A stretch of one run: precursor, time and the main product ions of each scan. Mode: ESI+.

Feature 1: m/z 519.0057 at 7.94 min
322.4005 (42), 341.3890 (35), 342.8347 (36), 386.9040 (35), 401.0285 (38), 416.9480 (36), 421.8358 (34), 427.8950 (38), 433.9205 (36), 435.3949 (36), 438.3673 (34), 440.5020 (39), 462.8015 (34), 468.5140 (32), 485.4148 (34), 486.5022 (42), 498.4957 (100), 499.0018 (40), 503.5921 (44), 507.4948 (68), 507.9991 (36), 517.0982 (34)

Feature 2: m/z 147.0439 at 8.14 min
106.9624 (62), 107.0612 (33), 107.9645 (37), 107.9955 (34), 112.9518 (25), 115.9691 (28), 124.9763 (40), 125.9662 (18), 127.0041 (20), 130.0084 (51), 132.9790 (28), 133.9801 (100), 134.9796 (34), 135.9774 (26), 138.9529 (21), 142.9852 (36), 143.1504 (10), 144.9862 (37), 145.0125 (16)

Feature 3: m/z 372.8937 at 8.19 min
174.9899 (30), 202.0925 (31), 219.0481 (31), 222.9332 (27), 225.9994 (35), 233.0563 (29), 236.9376 (27), 237.9981 (29), 238.9902 (30), 241.9572 (30), 253.8723 (32), 282.8568 (34), 283.8947 (32), 292.0251 (28), 292.0523 (33), 310.8741 (28), 324.2389 (37), 326.9988 (34), 336.8704 (56), 345.3880 (32), 354.8868 (100), 355.8813 (45)

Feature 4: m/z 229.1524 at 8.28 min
114.0557 (45), 129.0565 (22), 133.0272 (22), 138.0073 (22), 142.0863 (43), 146.0202 (21), 151.1525 (20), 168.0237 (19), 172.9030 (19), 173.0730 (19), 173.9297 (19), 182.9341 (19), 184.9532 (20), 185.9039 (19), 190.0021 (19), 194.9089 (21), 200.9491 (21), 201.9059 (22), 209.9889 (21), 212.9158 (29), 227.1041 (19), 229.1558 (100)

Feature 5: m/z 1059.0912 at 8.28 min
103.0574 (18), 121.0642 (43), 122.0702 (38), 137.9209 (14), 138.0928 (100), 171.0329 (23), 379.0341 (17), 505.9740 (15), 861.6166 (21), 875.6676 (17), 908.7333 (23), 922.0107 (26), 922.0637 (19), 923.0153 (36), 923.0364 (29), 925.0179 (12), 943.9814 (15), 943.9988 (14), 944.0258 (12), 1002.4929 (22), 1016.1605 (18), 1059.0773 (14)

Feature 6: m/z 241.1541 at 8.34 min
110.9798 (22), 131.0412 (25), 133.9786 (30), 136.0609 (23), 141.0379 (21), 152.8691 (29), 154.0864 (21), 155.0012 (22), 173.8799 (20), 174.9897 (42), 181.0011 (27), 189.0439 (25), 191.9399 (23), 192.9525 (21), 194.0038 (38), 196.9319 (21), 205.0068 (21), 211.9911 (21), 213.1104 (21), 229.0476 (22), 239.2025 (22), 241.1551 (100)

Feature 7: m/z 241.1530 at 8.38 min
84.0246 (32), 128.9880 (36), 133.0065 (29), 144.0060 (29), 146.9928 (40), 155.0284 (39), 166.8759 (34), 174.9830 (31), 176.0371 (38), 182.0381 (40), 184.9830 (41), 185.9039 (41), 185.9988 (44), 191.0371 (30), 197.0966 (29), 205.8934 (33), 210.9787 (37), 212.9216 (30), 226.0802 (34), 229.0596 (38), 230.9901 (43), 241.1550 (100)

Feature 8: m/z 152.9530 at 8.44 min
106.9623 (36), 106.9870 (29), 107.9375 (29), 115.0071 (28), 116.9308 (22), 116.9354 (33), 118.9176 (26), 121.9998 (38), 122.9926 (25), 125.0303 (24), 133.0340 (15), 133.9762 (41), 134.9417 (100), 136.0745 (29), 136.9392 (36), 137.0789 (16), 141.0237 (36), 142.9837 (39), 145.9769 (43), 147.0337 (29), 152.9521 (66)

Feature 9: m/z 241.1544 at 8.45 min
110.9760 (19), 116.1039 (22), 134.0430 (28), 144.0536 (20), 153.0018 (20), 154.9367 (23), 155.9956 (20), 156.9833 (34), 164.0614 (23), 186.0774 (24), 188.9726 (29), 193.0380 (24), 194.9102 (18), 196.0312 (23), 196.1036 (42), 198.2513 (20), 200.9094 (20), 202.0217 (19), 212.0256 (23), 235.8885 (25), 239.1038 (21), 241.1532 (100)

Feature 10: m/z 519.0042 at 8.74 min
145.8761 (34), 284.0556 (33), 300.8876 (40), 370.7508 (33), 371.8623 (51), 382.9163 (35), 383.0097 (36), 395.8320 (40), 421.9505 (34), 424.3357 (41), 424.8849 (37), 427.5210 (33), 428.1545 (33), 445.9164 (35), 449.8900 (38), 469.8326 (42), 481.3004 (34), 484.8237 (39), 494.0110 (41), 498.4967 (100), 498.9790 (35), 507.5054 (60)

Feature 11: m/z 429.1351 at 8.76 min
203.9147 (38), 209.9428 (38), 214.9930 (43), 265.9472 (41), 268.9526 (41), 287.9574 (43), 290.8910 (37), 299.9292 (40), 311.9200 (38), 322.9187 (43), 329.9186 (39), 331.4087 (39), 347.9136 (39), 357.8894 (49), 357.9684 (41), 361.3858 (42), 379.3440 (41), 379.8904 (40), 380.3208 (45), 380.9868 (43), 400.9291 (38), 429.1395 (100)

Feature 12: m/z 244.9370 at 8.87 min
106.0449 (19), 125.0037 (20), 134.0062 (23), 156.9785 (21), 164.9826 (20), 167.0712 (25), 169.0126 (18), 176.0451 (23), 182.9946 (18), 201.0111 (23), 208.9613 (27), 213.0319 (30), 214.9639 (26), 217.9897 (22), 221.9279 (20), 227.0981 (22), 229.9635 (20), 230.9298 (100), 231.9312 (22), 234.9031 (20), 238.9164 (22), 239.9351 (27)

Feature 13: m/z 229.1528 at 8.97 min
96.0786 (24), 107.0613 (23), 122.0110 (19), 142.0840 (22), 146.9206 (24), 150.9682 (21), 150.9865 (21), 164.9240 (21), 180.9879 (20), 182.9364 (21), 184.9643 (35), 191.9401 (25), 192.0173 (22), 196.9572 (20), 200.9449 (37), 201.9627 (23), 207.0139 (39), 212.9525 (23), 212.9745 (31), 216.9721 (21), 227.1343 (20), 229.1529 (100)

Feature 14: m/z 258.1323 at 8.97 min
97.0304 (52), 116.9307 (43), 119.9829 (50), 147.0451 (49), 163.9652 (51), 169.1369 (41), 177.9000 (58), 187.9790 (48), 189.0276 (54), 194.8960 (52), 199.9277 (43), 203.0439 (63), 212.0463 (62), 212.9233 (89), 216.9985 (56), 222.9453 (46), 224.0842 (46), 230.0573 (46), 231.9284 (55), 234.9473 (100), 248.9404 (47), 250.9434 (44)

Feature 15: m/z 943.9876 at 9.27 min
143.0075 (7), 290.1044 (10), 397.1029 (6), 520.8862 (8), 594.5283 (5), 648.8325 (7), 698.9373 (13), 710.0815 (4), 717.0201 (8), 740.7697 (10), 753.6876 (10), 764.7467 (7), 772.5548 (6), 829.2097 (6), 838.7501 (6), 865.3101 (4), 888.5094 (4), 918.0380 (5), 937.3260 (3), 940.8368 (6), 941.9780 (6), 943.9914 (100)

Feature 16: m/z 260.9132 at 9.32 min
60.9561 (49), 98.9717 (49), 127.9923 (53), 133.9817 (100), 142.9916 (61), 147.0748 (51), 149.9811 (48), 167.0095 (52), 168.0263 (53), 182.9813 (78), 201.0042 (54), 215.0047 (83), 218.9245 (51), 218.9628 (66), 220.9125 (60), 222.1588 (53), 234.9456 (66), 239.0210 (54), 239.9382 (55), 243.0258 (57), 244.9352 (96), 245.9377 (56)

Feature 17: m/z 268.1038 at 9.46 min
45.0616 (26), 94.8812 (29), 108.9586 (23), 114.0789 (31), 136.0623 (100), 152.9599 (25), 158.9932 (25), 168.9787 (24), 178.9250 (23), 180.9459 (41), 184.0453 (25), 193.8761 (26), 200.9487 (25), 203.9144 (24), 217.0038 (23), 234.9575 (24), 237.7462 (38), 239.9624 (29), 250.9364 (23), 251.9046 (29), 258.0531 (24), 268.1026 (33)

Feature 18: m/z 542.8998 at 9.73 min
253.9355 (44), 311.8636 (48), 332.8684 (48), 390.3976 (44), 394.8272 (44), 399.8782 (45), 410.8423 (85), 425.7788 (46), 442.4912 (52), 442.9809 (45), 445.3660 (48), 446.8629 (80), 460.3017 (48), 463.4777 (45), 464.8744 (100), 479.8263 (48), 494.7491 (47), 498.4948 (69), 500.9977 (98), 507.4602 (51), 507.9846 (47), 528.8649 (44)

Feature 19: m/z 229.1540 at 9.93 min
106.9665 (28), 111.9436 (23), 112.0488 (22), 116.9284 (26), 118.9675 (22), 122.9485 (22), 122.9750 (22), 136.0052 (26), 145.9312 (21), 155.9261 (27), 156.9436 (22), 166.9297 (25), 167.0685 (23), 176.9830 (23), 177.0042 (25), 184.9744 (22), 188.9754 (26), 191.9458 (24), 197.9239 (23), 200.9471 (39), 212.9193 (28), 229.1567 (100)

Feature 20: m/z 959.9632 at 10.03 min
194.0921 (4), 336.0881 (7), 593.1658 (4), 632.9713 (4), 662.7979 (4), 799.7504 (5), 826.6622 (4), 837.1603 (4), 843.1270 (3), 847.6435 (4), 849.6425 (4), 849.9323 (5), 854.0891 (4), 897.6322 (3), 908.3005 (4), 914.4128 (3), 917.0671 (5), 922.6409 (4), 924.1035 (5), 946.1265 (4), 957.9522 (3), 959.9664 (100)

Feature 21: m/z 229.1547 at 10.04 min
100.9581 (27), 122.9550 (27), 126.9793 (33), 134.9424 (25), 140.0450 (24), 142.0860 (86), 157.0281 (37), 165.0359 (25), 166.0493 (24), 168.9968 (30), 170.9936 (32), 171.9338 (33), 182.9348 (33), 191.9392 (27), 192.9660 (25), 194.9076 (79), 200.9448 (31), 210.0607 (26), 212.9165 (27), 214.9489 (31), 221.9258 (26), 229.1540 (100)

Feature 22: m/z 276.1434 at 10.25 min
128.1093 (20), 132.9377 (21), 134.1006 (19), 134.9395 (27), 152.9601 (21), 158.9282 (28), 194.9086 (18), 198.9283 (45), 212.9181 (41), 214.9161 (20), 216.9420 (30), 217.0158 (20), 217.9338 (18), 232.9357 (35), 234.9530 (100), 235.9716 (20), 236.9553 (22), 245.0173 (18), 249.9390 (19), 257.9677 (33), 260.1504 (26), 261.7601 (19)

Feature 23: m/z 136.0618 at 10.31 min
84.0410 (22), 86.9076 (20), 98.0950 (19), 106.9644 (24), 111.0405 (25), 115.9676 (33), 116.9327 (69), 116.9649 (24), 119.0369 (21), 122.9573 (22), 124.9723 (24), 126.9659 (12), 133.9812 (100)

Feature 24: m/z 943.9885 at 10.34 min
395.4716 (4), 412.1290 (5), 423.1889 (6), 480.4886 (4), 575.9751 (4), 622.7354 (5), 653.7407 (5), 675.7286 (5), 737.7249 (4), 767.7195 (7), 830.7566 (4), 838.8882 (6), 853.7119 (5), 859.5390 (5), 862.9769 (6), 884.7011 (5), 890.6210 (6), 897.5911 (4), 908.6008 (11), 924.6121 (4), 940.9768 (6), 943.9894 (100)

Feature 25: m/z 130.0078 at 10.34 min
109.0002 (100), 116.9305 (61)

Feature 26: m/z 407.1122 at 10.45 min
218.9156 (38), 247.1170 (41), 251.7376 (37), 263.8914 (34), 282.0143 (34), 298.0238 (35), 303.8236 (42), 313.3652 (35), 322.8757 (33), 335.8369 (38), 336.8875 (36), 337.8812 (32), 346.9273 (37), 352.2227 (32), 353.3845 (33), 357.2423 (36), 364.8726 (38), 366.8965 (47), 370.3448 (38), 380.3788 (36), 387.9767 (38), 407.1140 (100)

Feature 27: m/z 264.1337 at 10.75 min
130.0640 (30), 134.9427 (31), 136.0621 (87), 138.0027 (33), 177.0043 (34), 186.9114 (32), 198.9325 (30), 216.9417 (49), 220.9214 (41), 226.9294 (38), 228.9318 (32), 232.0615 (32), 234.9509 (55), 235.9516 (48), 243.8957 (31), 244.0595 (37), 244.9352 (100), 245.9358 (31), 246.9289 (30), 252.9194 (36), 254.9002 (32), 261.9373 (37)

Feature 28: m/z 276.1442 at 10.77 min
134.9413 (46), 139.0186 (17), 162.9371 (32), 168.9507 (19), 180.9434 (40), 182.9518 (17), 186.0640 (18), 194.9275 (16), 198.9284 (24), 198.9562 (44), 222.9511 (17), 231.0205 (18), 232.0101 (18), 234.9502 (100), 235.9492 (18), 244.0129 (19), 252.9185 (29), 257.9595 (21), 258.1718 (18), 261.9308 (18), 264.0629 (17), 269.9301 (18)

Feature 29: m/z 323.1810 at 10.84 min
127.0859 (32), 150.0520 (35), 184.9666 (34), 210.9987 (33), 230.9234 (30), 234.9073 (38), 252.9108 (33), 259.9322 (34), 260.9096 (55), 260.9400 (35), 264.1309 (100), 265.1496 (29), 266.1416 (34), 268.9394 (32), 269.9384 (49), 281.9227 (36), 285.2735 (57), 290.8975 (31), 290.9361 (29), 291.8957 (35), 297.7800 (32), 323.1837 (96)

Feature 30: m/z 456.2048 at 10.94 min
71.9677 (37), 138.0585 (55), 180.0842 (37), 243.9285 (45), 267.9127 (47), 273.8507 (38), 276.1477 (100), 333.0722 (45), 336.9419 (43), 336.9674 (42), 349.8746 (47), 360.9279 (38), 367.9135 (44), 368.8875 (40), 368.9333 (67), 387.8466 (38), 388.3838 (44), 395.8511 (38), 416.9110 (38), 419.5060 (41), 438.1897 (49), 439.2027 (59)

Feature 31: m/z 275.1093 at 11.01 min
134.9449 (27), 140.9127 (22), 150.9716 (29), 158.9232 (23), 176.9354 (23), 180.9495 (50), 191.9425 (21), 198.9588 (100), 207.8930 (22), 217.9602 (21), 230.9598 (21), 230.9830 (32), 234.9517 (85), 235.9557 (32), 245.9146 (23), 248.9973 (21), 249.9420 (21), 250.9349 (24), 252.9659 (26), 261.9145 (23), 264.0012 (21), 275.1117 (54)

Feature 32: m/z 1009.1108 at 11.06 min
196.9542 (31), 641.9005 (29), 708.8951 (21), 738.2604 (28), 748.9340 (30), 759.1800 (29), 833.1667 (28), 839.9433 (20), 848.0500 (23), 860.1462 (27), 921.5551 (23), 921.9987 (100), 922.0514 (35), 923.0244 (48), 923.9960 (26), 924.0505 (24), 926.6823 (21), 944.9911 (24), 945.0391 (22), 945.9993 (19), 1005.9497 (31), 1006.9412 (25)

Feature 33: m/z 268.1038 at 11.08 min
129.1447 (19), 134.8618 (16), 136.0612 (100), 137.0656 (32), 162.9436 (20), 172.9971 (18), 173.9349 (18), 179.0290 (17), 194.9023 (20), 198.9437 (22), 203.9629 (18), 207.1195 (18), 211.9244 (21), 216.9894 (20), 217.9926 (17), 221.9235 (17), 230.9750 (17), 243.9102 (22), 248.9755 (23), 251.9302 (19), 258.9200 (18), 268.1000 (61)

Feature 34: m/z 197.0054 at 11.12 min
106.9912 (18), 114.0005 (21), 123.0611 (15), 127.9973 (20), 130.9706 (15), 134.9397 (22), 135.9890 (17), 136.9772 (18), 140.9836 (16), 141.9962 (29), 151.0087 (16), 152.9532 (16), 156.9642 (26), 162.9407 (25), 163.9852 (17), 166.0111 (16), 172.9684 (15), 172.9919 (17), 174.9736 (100), 178.0696 (17), 179.9907 (16), 180.9441 (21)

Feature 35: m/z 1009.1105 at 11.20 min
185.0426 (37), 196.9543 (38), 601.8695 (41), 687.3395 (31), 746.7969 (38), 781.9155 (29), 841.0394 (33), 844.7870 (40), 865.8493 (35), 886.2292 (31), 894.4429 (31), 921.9995 (87), 922.1445 (39), 922.6307 (32), 923.0165 (100), 923.1746 (28), 926.1986 (44), 944.0128 (55), 951.7468 (30), 1005.9348 (30), 1005.9806 (50), 1006.9462 (42)

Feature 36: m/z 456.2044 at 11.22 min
143.0553 (54), 171.9002 (61), 179.0132 (59), 210.1130 (65), 249.9800 (64), 254.2338 (73), 277.1476 (69), 327.9348 (57), 328.9909 (53), 329.9512 (58), 341.9297 (66), 344.8008 (57), 352.3499 (59), 360.9551 (66), 365.8728 (53), 368.8806 (53), 380.8797 (59), 386.4116 (74), 387.8517 (56), 408.4594 (70), 433.8570 (60), 438.1948 (100)

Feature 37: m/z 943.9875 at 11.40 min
270.0956 (8), 360.0789 (8), 364.3639 (12), 365.1008 (9), 615.6736 (7), 684.8439 (9), 707.2071 (11), 752.9839 (8), 770.7378 (12), 796.9308 (9), 822.2036 (9), 830.6544 (8), 832.0135 (10), 853.0621 (10), 862.1777 (10), 873.1218 (8), 877.1401 (10), 879.1735 (10), 887.1649 (8), 888.0774 (8), 889.0557 (8), 943.9924 (100)

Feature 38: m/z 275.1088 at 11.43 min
152.9466 (28), 158.9287 (29), 161.9590 (22), 164.0005 (20), 180.9236 (18), 180.9462 (40), 187.8834 (23), 194.9135 (21), 198.9317 (18), 198.9596 (34), 212.9213 (18), 214.9202 (18), 220.0915 (21), 230.9242 (31), 234.9519 (100), 236.8917 (19), 239.9584 (22), 243.9196 (20), 244.0004 (21), 250.9305 (19), 272.9374 (19), 275.1112 (74)

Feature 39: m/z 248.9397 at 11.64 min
133.9787 (22), 136.0619 (100), 140.0406 (26), 140.9199 (23), 154.9616 (34), 160.0209 (21), 163.9649 (23), 163.9929 (28), 166.0599 (23), 172.9501 (23), 181.9711 (25), 191.9455 (28), 200.9491 (27), 202.9587 (27), 205.0951 (21), 209.9429 (26), 229.9093 (22), 231.0235 (23), 232.9283 (39), 233.0868 (24), 233.1688 (22), 233.9348 (22)

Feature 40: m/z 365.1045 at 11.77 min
152.1030 (47), 184.9399 (100), 201.9513 (39), 203.0593 (54), 230.9238 (46), 234.8880 (47), 263.9208 (40), 264.9105 (39), 268.8974 (53), 278.9136 (47), 279.8944 (45), 300.8705 (46), 300.8965 (42), 306.8894 (40), 314.9238 (41), 316.9884 (49), 323.8643 (58), 336.8834 (46), 337.3846 (47), 351.8835 (48), 359.8678 (45), 365.1072 (46)

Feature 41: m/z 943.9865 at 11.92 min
123.9386 (5), 424.4708 (6), 491.0226 (6), 540.5468 (7), 624.2953 (7), 740.6888 (6), 741.5823 (9), 779.0923 (5), 782.6938 (8), 789.6536 (7), 790.5943 (5), 800.1510 (6), 818.5972 (6), 822.5911 (5), 850.0728 (9), 856.8361 (4), 868.5865 (8), 870.5958 (4), 872.0518 (4), 874.4087 (10), 940.4407 (5), 943.9871 (100)

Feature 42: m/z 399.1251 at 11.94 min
228.0132 (36), 250.9021 (33), 250.9935 (36), 275.9055 (35), 276.9670 (36), 277.9145 (33), 281.8942 (38), 297.8969 (42), 299.9064 (41), 307.8934 (39), 310.9056 (38), 318.8713 (34), 325.9854 (35), 331.2204 (39), 339.9427 (40), 340.8675 (33), 358.8645 (39), 359.8788 (37), 365.8193 (38), 370.3679 (40), 378.8405 (38), 399.1218 (100)

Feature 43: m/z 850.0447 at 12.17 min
253.0904 (32), 525.0259 (25), 638.2028 (27), 651.7397 (21), 677.1783 (33), 709.6586 (30), 718.7159 (20), 735.1355 (23), 738.6666 (27), 748.4668 (11), 753.8416 (33), 796.8079 (30), 806.7988 (24), 807.9935 (47), 808.9979 (26), 809.0545 (22), 812.7926 (20), 834.6322 (5), 847.9468 (19), 850.0469 (100)

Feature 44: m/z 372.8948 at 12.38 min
124.0736 (26), 140.9623 (25), 152.9969 (24), 185.9879 (23), 191.0343 (30), 229.9996 (27), 254.1194 (23), 266.9048 (24), 293.0217 (23), 296.3266 (28), 307.0876 (24), 318.8563 (45), 327.8733 (23), 336.8789 (36), 353.3733 (25), 354.8845 (100), 355.8828 (51), 356.8841 (34), 357.8817 (27), 358.8734 (26), 359.3544 (23), 372.8945 (89)

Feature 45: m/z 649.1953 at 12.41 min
136.0678 (26), 141.0190 (26), 141.0473 (23), 159.0260 (24), 231.0445 (26), 235.0218 (24), 331.0719 (24), 362.1839 (30), 365.1120 (25), 433.0988 (23), 470.7899 (29), 491.1194 (25), 498.3036 (23), 506.3095 (23), 528.2614 (23), 551.3373 (28), 569.6063 (24), 613.5529 (25), 621.5054 (23), 641.3764 (26), 646.8836 (32), 649.1882 (100)

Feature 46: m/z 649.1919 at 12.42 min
111.0447 (98), 145.0532 (76), 163.0644 (73), 225.0168 (90), 247.1233 (73), 258.1237 (76), 265.0235 (90), 277.0630 (74), 306.1370 (77), 333.0872 (79), 365.1083 (71), 390.1345 (90), 404.4093 (76), 434.1634 (76), 455.4799 (100), 503.6503 (74), 518.6509 (74), 521.6674 (76), 555.5861 (71), 564.8411 (76), 601.8838 (90), 610.9349 (76)

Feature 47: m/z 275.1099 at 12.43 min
59.9693 (28), 90.0148 (27), 112.0488 (28), 152.9476 (28), 162.9348 (30), 180.9485 (41), 198.9603 (86), 209.0532 (33), 211.0682 (26), 213.0477 (28), 214.9153 (33), 216.9406 (50), 218.0543 (27), 219.0805 (27), 223.0638 (28), 228.0552 (33), 234.9510 (79), 237.9582 (26), 252.0281 (34), 262.7941 (30), 267.8089 (27), 275.1116 (100)

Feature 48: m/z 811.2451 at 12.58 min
152.0537 (35), 229.0715 (41), 284.0956 (36), 303.1237 (36), 315.0681 (47), 318.0831 (35), 333.0834 (76), 334.3987 (37), 350.0930 (45), 499.2808 (39), 500.2101 (41), 501.1487 (35), 512.3422 (36), 545.1620 (35), 636.1635 (44), 646.2169 (38), 714.1417 (52), 720.1924 (36), 784.6979 (41), 800.1619 (50), 808.2259 (44), 811.2411 (100)

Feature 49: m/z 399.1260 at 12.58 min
136.0617 (32), 136.0752 (31), 138.0259 (20), 139.9910 (22), 159.0009 (18), 160.0585 (19), 168.0108 (19), 182.0890 (19), 220.9981 (23), 222.0016 (19), 239.0054 (19), 243.0133 (23), 294.0030 (22), 314.1438 (19), 316.9349 (18), 317.0682 (19), 319.1837 (19), 328.8716 (27), 357.1295 (18), 358.1037 (18), 371.0570 (19), 399.1220 (100)

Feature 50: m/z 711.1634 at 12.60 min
158.9967 (32), 200.0447 (18), 261.0318 (20), 279.0396 (33), 280.0419 (21), 321.0509 (17), 333.0815 (26), 397.1184 (16), 513.0938 (16), 523.6492 (16), 525.1120 (28), 526.1030 (33), 526.1352 (16), 528.6036 (16), 564.6276 (16), 598.7641 (30), 599.9424 (15), 613.1187 (20), 665.1576 (100), 666.1678 (43), 667.1647 (17), 711.1708 (30)

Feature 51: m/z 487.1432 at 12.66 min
128.0700 (23), 145.0479 (33), 146.0617 (39), 163.0589 (24), 187.1097 (19), 190.0348 (20), 209.1191 (19), 230.1653 (24), 232.0642 (21), 251.0751 (22), 309.0143 (20), 333.0847 (37), 358.1335 (21), 361.7333 (19), 378.7549 (20), 406.7119 (21), 412.8357 (20), 440.2429 (20), 446.8668 (26), 467.0038 (23), 472.1891 (24), 487.1404 (100)

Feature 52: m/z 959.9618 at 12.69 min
213.9967 (36), 310.0994 (29), 333.1778 (30), 386.1649 (28), 458.1237 (29), 527.6123 (33), 529.6655 (32), 571.0834 (41), 619.3452 (31), 647.1819 (30), 649.2100 (39), 665.1472 (28), 678.1971 (31), 730.7082 (30), 771.3004 (30), 808.6459 (36), 841.3557 (37), 863.5849 (45), 864.1110 (34), 899.1949 (32), 900.3225 (36), 959.9687 (100)

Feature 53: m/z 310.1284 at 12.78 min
129.0746 (82), 130.0639 (74), 137.0137 (72), 165.0540 (72), 169.0358 (72), 174.0785 (76), 195.0801 (71), 221.9868 (78), 222.8856 (99), 230.1173 (82), 230.9659 (70), 237.0631 (78), 239.0516 (78), 249.0844 (88), 253.0452 (79), 254.7635 (84), 258.9023 (92), 271.0605 (80), 293.1886 (75), 294.9223 (100), 300.7563 (72), 308.1258 (84)

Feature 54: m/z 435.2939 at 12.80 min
157.1380 (16), 191.0710 (45), 192.0721 (27), 250.1025 (17), 256.0095 (16), 271.2135 (17), 275.0505 (14), 291.0097 (18), 293.1954 (14), 305.0696 (14), 306.9031 (14), 336.9789 (17), 359.1483 (14), 366.3673 (18), 369.8857 (15), 392.9918 (15), 415.1853 (15), 423.2587 (14), 426.4646 (17), 430.1816 (20), 433.1254 (17), 435.2950 (100)

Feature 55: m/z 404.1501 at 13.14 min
110.9736 (30), 120.0766 (41), 147.0634 (31), 186.0342 (28), 193.0982 (32), 198.0693 (28), 216.1174 (27), 233.9774 (30), 240.0554 (30), 265.0852 (29), 274.0501 (29), 293.1514 (36), 305.9597 (27), 311.1450 (32), 317.0486 (27), 318.9603 (27), 331.0831 (34), 362.1919 (28), 395.1755 (37), 398.1901 (37), 401.1885 (38), 404.1503 (100)

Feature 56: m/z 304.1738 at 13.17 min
107.0510 (66), 147.0412 (65), 173.1307 (75), 181.0477 (87), 182.1054 (65), 185.1633 (70), 191.0404 (86), 201.1225 (66), 216.0765 (75), 227.0264 (76), 232.0980 (84), 242.1505 (73), 245.1283 (89), 250.0933 (84), 261.1783 (73), 263.1233 (67), 264.9070 (81), 271.0805 (75), 276.0610 (72), 279.0465 (72), 287.0302 (66), 304.1761 (100)

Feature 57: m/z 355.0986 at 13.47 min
141.0355 (47), 148.0436 (48), 164.9830 (49), 181.0492 (49), 191.0398 (48), 197.0965 (50), 208.0651 (50), 211.0769 (48), 225.0380 (64), 239.0978 (47), 256.0954 (48), 262.0627 (48), 265.0893 (60), 276.0750 (100), 291.0598 (88), 298.6904 (47), 301.9234 (48), 317.8633 (49), 334.9155 (59), 338.1283 (47), 340.1481 (52), 353.0796 (68)

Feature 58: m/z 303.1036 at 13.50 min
137.1791 (59), 150.9619 (57), 159.1139 (56), 173.1359 (69), 185.0859 (56), 186.9196 (69), 191.0372 (63), 200.9547 (68), 207.0769 (60), 220.1077 (62), 234.0716 (66), 237.8754 (56), 248.1124 (73), 258.0612 (74), 259.0194 (60), 262.0930 (61), 264.0855 (66), 281.0573 (64), 287.8326 (79), 294.1295 (59), 301.0687 (100), 301.1544 (59)

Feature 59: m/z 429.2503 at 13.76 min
142.0174 (53), 156.0765 (82), 200.1208 (56), 203.0645 (54), 203.9827 (54), 205.0778 (54), 211.1451 (72), 226.9781 (61), 235.1468 (53), 239.0761 (58), 247.1294 (71), 268.0953 (59), 352.1442 (54), 355.0764 (100), 355.8677 (55), 384.0689 (60), 393.1099 (86), 398.8567 (53), 426.8300 (59), 427.1150 (99), 427.1933 (73), 427.6627 (79)

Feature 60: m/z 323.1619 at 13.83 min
81.0236 (25), 98.9748 (24), 114.0684 (27), 116.0504 (26), 130.0458 (26), 144.0808 (100), 166.0854 (25), 174.0897 (25), 177.0563 (34), 183.8701 (29), 193.0464 (26), 214.0403 (25), 214.1102 (25), 217.0831 (28), 236.9804 (26), 247.1420 (31), 255.7358 (26), 268.7829 (29), 283.0976 (25), 303.8895 (26), 305.1487 (32), 323.1632 (51)

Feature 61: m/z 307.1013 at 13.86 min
98.9756 (32), 128.9932 (33), 144.0416 (36), 159.0009 (38), 170.0593 (34), 175.0330 (32), 178.0350 (37), 201.1632 (36), 227.9800 (32), 232.0552 (32), 235.0797 (34), 242.0128 (37), 242.0515 (41), 258.0533 (33), 266.0475 (35), 269.9228 (37), 270.1084 (34), 286.0837 (38), 286.8074 (33), 297.6873 (33), 305.0777 (46), 305.1579 (100)

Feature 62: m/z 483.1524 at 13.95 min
57.8914 (40), 153.0431 (39), 159.0981 (46), 188.0709 (100), 189.0726 (55), 205.0931 (96), 215.9565 (38), 270.0859 (41), 281.1006 (66), 303.0916 (50), 316.9988 (39), 339.0742 (42), 339.1171 (55), 382.1032 (43), 405.6902 (43), 408.1256 (39), 426.8837 (45), 427.2249 (42), 455.0853 (40), 457.8857 (43), 475.8918 (45), 483.1561 (53)

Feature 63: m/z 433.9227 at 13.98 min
110.0711 (42), 138.1288 (27), 146.0599 (40), 151.1232 (40), 188.0720 (100), 189.0766 (73), 191.1415 (27), 202.1264 (27), 205.0966 (69), 227.0790 (92), 228.0881 (38), 244.1183 (27), 256.0444 (28), 272.0128 (28), 294.1837 (39), 335.0101 (29), 396.2251 (50), 396.4770 (27), 396.9066 (29), 397.2370 (32), 431.1722 (27), 431.2336 (32)

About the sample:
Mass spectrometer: maXis
This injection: run type: medium control; material: plant feed; dose: 10 mg per 100 uL
Title: Autism MIA mouse model 20140808
